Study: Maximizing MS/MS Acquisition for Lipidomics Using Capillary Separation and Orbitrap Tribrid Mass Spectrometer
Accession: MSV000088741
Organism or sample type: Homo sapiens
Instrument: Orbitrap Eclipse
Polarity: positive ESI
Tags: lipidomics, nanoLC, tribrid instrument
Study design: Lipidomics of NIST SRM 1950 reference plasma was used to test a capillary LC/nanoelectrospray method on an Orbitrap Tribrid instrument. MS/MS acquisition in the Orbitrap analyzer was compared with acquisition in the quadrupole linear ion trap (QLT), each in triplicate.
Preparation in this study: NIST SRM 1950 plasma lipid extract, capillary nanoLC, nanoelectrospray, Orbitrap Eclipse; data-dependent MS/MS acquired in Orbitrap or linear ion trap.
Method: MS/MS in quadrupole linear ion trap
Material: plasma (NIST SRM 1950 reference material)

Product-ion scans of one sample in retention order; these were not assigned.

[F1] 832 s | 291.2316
++ [10-50%]: [71.032	95.077	105.004	123.103	197.002	231.132]
+++ [>50%]: [56.972	85.050	121.068	273.194]

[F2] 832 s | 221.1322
+ [<10%]: [105.065]
++ [10-50%]: [57.026	95.026	137.063	143.083	161.096	164.936	179.124]
+++ [>50%]: [72.997	91.060]

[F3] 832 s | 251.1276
++ [10-50%]: [56.999	95.024	98.955	105.009	120.066	133.020	148.965	153.053	233.138]
+++ [>50%]: [58.945]

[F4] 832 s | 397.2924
+ [<10%]: [80.928	85.034	95.090	109.027	379.362]
++ [10-50%]: [88.971	133.008	135.076	159.043]
+++ [>50%]: [397.288]

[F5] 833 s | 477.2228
++ [10-50%]: [148.984	299.029]
+++ [>50%]: [222.124	225.067	226.054	239.100	240.024	296.051	300.024	370.181]

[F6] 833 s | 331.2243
++ [10-50%]: [91.016	92.090	96.998	107.061	108.033	149.077	174.978	228.885	271.091]
+++ [>50%]: [98.980]

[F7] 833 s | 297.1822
++ [10-50%]: [56.961	73.023	81.018	90.996	133.042	225.043	225.923	228.993	283.026]
+++ [>50%]: [227.087]

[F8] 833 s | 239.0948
+ [<10%]: [56.904	69.071	82.997	106.084	158.093]
++ [10-50%]: [90.982	92.041	222.138]
+++ [>50%]: [119.026	120.113]

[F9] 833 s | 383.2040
+ [<10%]: [89.079]
++ [10-50%]: [80.999	119.105	120.997	225.142	323.120	327.184	365.109]
+++ [>50%]: [196.982	213.006]

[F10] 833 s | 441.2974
+ [<10%]: [57.012	123.023]
++ [10-50%]: [71.104	85.052	89.074	119.064	133.143	181.027	352.162]
+++ [>50%]: [99.045]

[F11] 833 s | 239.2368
+ [<10%]: [56.974	72.970	105.035	123.060	221.115]
++ [10-50%]: [91.050]
+++ [>50%]: [119.101]

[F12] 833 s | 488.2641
+ [<10%]: [95.040	119.948	133.133	245.272	388.275	453.212	471.302]
++ [10-50%]: [135.021]
+++ [>50%]: [74.078	119.112]
